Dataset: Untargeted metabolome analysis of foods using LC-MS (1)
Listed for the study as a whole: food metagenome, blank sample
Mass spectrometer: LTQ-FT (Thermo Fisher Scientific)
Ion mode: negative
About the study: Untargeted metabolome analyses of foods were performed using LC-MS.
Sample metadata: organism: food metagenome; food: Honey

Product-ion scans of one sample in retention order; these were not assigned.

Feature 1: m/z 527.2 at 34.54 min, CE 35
# mass/charge | abundance
347.2 | 100
365.1 | 11
467.4 | 4
509.3 | 16

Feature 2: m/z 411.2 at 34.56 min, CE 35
# mass/charge | abundance
365.2 | 100

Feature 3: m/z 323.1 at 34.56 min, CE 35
# mass/charge | abundance
97.0 | 11
112.9 | 41
118.9 | 5
124.7 | 11
143.0 | 31
161.0 | 100
178.9 | 16
201.2 | 6
221.1 | 5
233.0 | 99
235.0 | 13
245.2 | 4
249.1 | 4
263.1 | 8
274.9 | 21
277.2 | 13
293.7 | 6
305.2 | 61

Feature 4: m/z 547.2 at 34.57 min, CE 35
# mass/charge | abundance
163.3 | 9
181.1 | 100
331.2 | 5
341.2 | 4
365.3 | 8
367.3 | 4
384.9 | 12
411.3 | 6
427.3 | 3
457.4 | 14
483.2 | 4
501.3 | 3
503.4 | 6
509.0 | 4
511.4 | 14
528.9 | 6
529.5 | 3

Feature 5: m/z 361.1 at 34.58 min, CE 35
# mass/charge | abundance
163.0 | 5
181.1 | 100

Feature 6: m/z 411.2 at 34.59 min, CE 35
# mass/charge | abundance
365.2 | 100

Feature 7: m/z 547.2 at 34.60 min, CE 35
# mass/charge | abundance
163.0 | 12
181.0 | 100
313.3 | 4
365.1 | 4
384.6 | 3
511.3 | 4

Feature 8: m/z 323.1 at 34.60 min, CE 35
# mass/charge | abundance
100.9 | 31
113.0 | 25
119.0 | 8
125.0 | 5
130.8 | 7
143.0 | 32
161.0 | 100
179.0 | 17
203.1 | 12
221.1 | 15
233.0 | 72
235.2 | 18
263.2 | 6
275.1 | 6
277.1 | 18
279.0 | 6
293.2 | 8
305.2 | 46

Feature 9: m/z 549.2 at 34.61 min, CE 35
# mass/charge | abundance
163.1 | 3
180.9 | 20
182.1 | 19
313.2 | 3
387.1 | 11
393.3 | 4
487.1 | 6
489.3 | 4
503.2 | 100
504.6 | 5
511.3 | 7
512.5 | 4
518.5 | 3
531.3 | 3

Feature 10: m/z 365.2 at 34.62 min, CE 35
# mass/charge | abundance
112.9 | 44
113.9 | 12
118.9 | 34
125.0 | 7
130.9 | 13
143.0 | 39
144.1 | 12
148.8 | 11
161.0 | 44
161.9 | 17
178.9 | 100
180.0 | 34
203.1 | 16
204.2 | 13
305.5 | 8
306.3 | 6
347.2 | 17
348.1 | 18

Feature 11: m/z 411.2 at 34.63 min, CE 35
# mass/charge | abundance
365.3 | 100

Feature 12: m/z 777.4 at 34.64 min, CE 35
# mass/charge | abundance
333.0 | 27
410.5 | 40
419.3 | 24
496.4 | 51
500.2 | 20
549.4 | 20
594.6 | 30
597.3 | 73
605.9 | 58
615.4 | 76
617.7 | 44
654.8 | 38
687.2 | 25
697.3 | 29
733.3 | 63
757.6 | 100
758.8 | 93
759.6 | 39

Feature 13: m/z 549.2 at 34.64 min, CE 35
# mass/charge | abundance
181.0 | 24
182.1 | 18
225.1 | 5
299.4 | 3
357.4 | 4
369.0 | 4
369.7 | 3
387.2 | 12
487.2 | 4
489.2 | 8
503.3 | 100
507.4 | 5
513.3 | 4

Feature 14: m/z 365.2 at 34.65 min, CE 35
# mass/charge | abundance
112.9 | 30
114.0 | 7
119.0 | 41
120.0 | 11
131.0 | 19
143.0 | 26
144.0 | 7
149.0 | 9
161.0 | 34
162.0 | 15
178.9 | 100
180.0 | 34
203.1 | 10
276.1 | 6
305.3 | 13
306.3 | 5
347.2 | 27
348.2 | 24

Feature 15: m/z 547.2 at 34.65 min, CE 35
# mass/charge | abundance
161.1 | 5
163.0 | 14
181.0 | 100
182.1 | 59
199.0 | 3
384.2 | 4
385.4 | 7
386.3 | 8
414.4 | 3
466.5 | 5
474.3 | 5
486.4 | 5
488.2 | 7
503.3 | 9
512.5 | 7
513.8 | 4
530.3 | 6

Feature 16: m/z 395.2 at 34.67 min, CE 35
# mass/charge | abundance
161.0 | 6
170.9 | 3
217.2 | 8
233.1 | 7
277.2 | 3
299.2 | 37
305.0 | 8
313.6 | 5
320.9 | 5
333.2 | 5
335.2 | 17
349.3 | 100
351.2 | 16
352.5 | 3
353.2 | 9
377.3 | 10

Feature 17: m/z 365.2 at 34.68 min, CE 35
# mass/charge | abundance
113.0 | 29
119.0 | 30
120.0 | 7
131.0 | 20
142.9 | 35
144.0 | 11
148.9 | 9
161.1 | 35
162.0 | 9
178.9 | 100
180.0 | 25
203.1 | 10
204.1 | 7
276.1 | 6
305.3 | 11
306.2 | 6
347.2 | 27
348.2 | 17

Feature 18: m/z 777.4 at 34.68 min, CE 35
# mass/charge | abundance
429.4 | 27
430.3 | 13
433.2 | 14
435.2 | 22
471.2 | 15
596.2 | 24
597.3 | 22
615.5 | 100
695.9 | 28
697.4 | 17
717.2 | 19
729.7 | 18
733.2 | 40
734.1 | 19
747.4 | 20
755.7 | 13
758.8 | 33
759.5 | 36

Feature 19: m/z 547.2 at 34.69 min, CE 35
# mass/charge | abundance
163.3 | 12
164.1 | 4
181.0 | 100
182.0 | 45
291.4 | 4
366.2 | 3
386.3 | 15
472.1 | 3
504.3 | 9
510.3 | 4
511.3 | 4
512.5 | 5
520.7 | 4
530.0 | 11

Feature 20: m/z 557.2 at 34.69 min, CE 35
# mass/charge | abundance
207.0 | 4
377.3 | 6
395.0 | 4
409.1 | 5
437.2 | 5
457.2 | 3
466.3 | 4
467.1 | 8
497.3 | 3
511.4 | 100
513.2 | 4
521.3 | 3
539.4 | 6

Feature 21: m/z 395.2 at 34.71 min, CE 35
# mass/charge | abundance
215.2 | 7
233.0 | 13
299.1 | 5
305.0 | 5
333.1 | 5
335.1 | 5
349.2 | 100
351.2 | 9
365.1 | 4
377.3 | 7
381.3 | 3

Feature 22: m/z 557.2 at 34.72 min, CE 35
# mass/charge | abundance
343.1 | 4
349.0 | 3
395.2 | 20
432.8 | 6
437.1 | 7
448.7 | 6
454.2 | 4
467.3 | 13
497.5 | 15
509.3 | 5
511.3 | 100
513.2 | 8
539.2 | 9

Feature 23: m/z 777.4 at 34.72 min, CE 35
# mass/charge | abundance
263.3 | 24
319.1 | 37
407.3 | 46
417.4 | 37
533.8 | 40
581.3 | 25
585.2 | 46
615.6 | 100
616.5 | 21
618.4 | 21
669.4 | 24
687.5 | 27
696.9 | 39
716.6 | 61
717.3 | 30
732.0 | 23
733.2 | 48
759.4 | 54

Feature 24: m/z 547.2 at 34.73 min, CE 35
# mass/charge | abundance
162.9 | 7
164.0 | 5
179.4 | 5
181.0 | 100
181.9 | 77
326.2 | 6
349.3 | 6
389.0 | 5
426.6 | 6
458.0 | 17
466.8 | 14
488.1 | 14
503.3 | 6
504.3 | 17
505.4 | 9
506.3 | 9
512.4 | 15
531.4 | 6

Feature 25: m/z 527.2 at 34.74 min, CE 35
# mass/charge | abundance
347.3 | 100
467.3 | 4
509.3 | 6

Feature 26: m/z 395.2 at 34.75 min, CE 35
# mass/charge | abundance
233.1 | 6
291.2 | 4
299.1 | 17
305.0 | 6
335.2 | 11
338.9 | 3
349.3 | 100
351.1 | 4
367.2 | 4
377.1 | 14

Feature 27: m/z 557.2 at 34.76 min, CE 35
# mass/charge | abundance
232.9 | 5
394.6 | 14
395.3 | 9
467.3 | 9
511.3 | 100
513.2 | 5
539.4 | 4

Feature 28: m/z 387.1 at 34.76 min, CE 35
# mass/charge | abundance
160.9 | 7
207.1 | 5
210.9 | 3
217.4 | 4
249.1 | 9
267.2 | 22
280.1 | 5
297.2 | 3
327.1 | 3
341.1 | 100
342.3 | 5
343.2 | 7
369.2 | 5

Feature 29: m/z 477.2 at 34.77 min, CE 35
# mass/charge | abundance
297.2 | 10
315.3 | 6
431.2 | 100

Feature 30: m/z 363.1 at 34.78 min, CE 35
# mass/charge | abundance
181.1 | 8
182.0 | 3
183.1 | 4
201.1 | 12
243.1 | 18
273.1 | 91
283.0 | 7
285.1 | 8
303.1 | 100
315.1 | 11
317.0 | 5
327.3 | 5
345.1 | 39
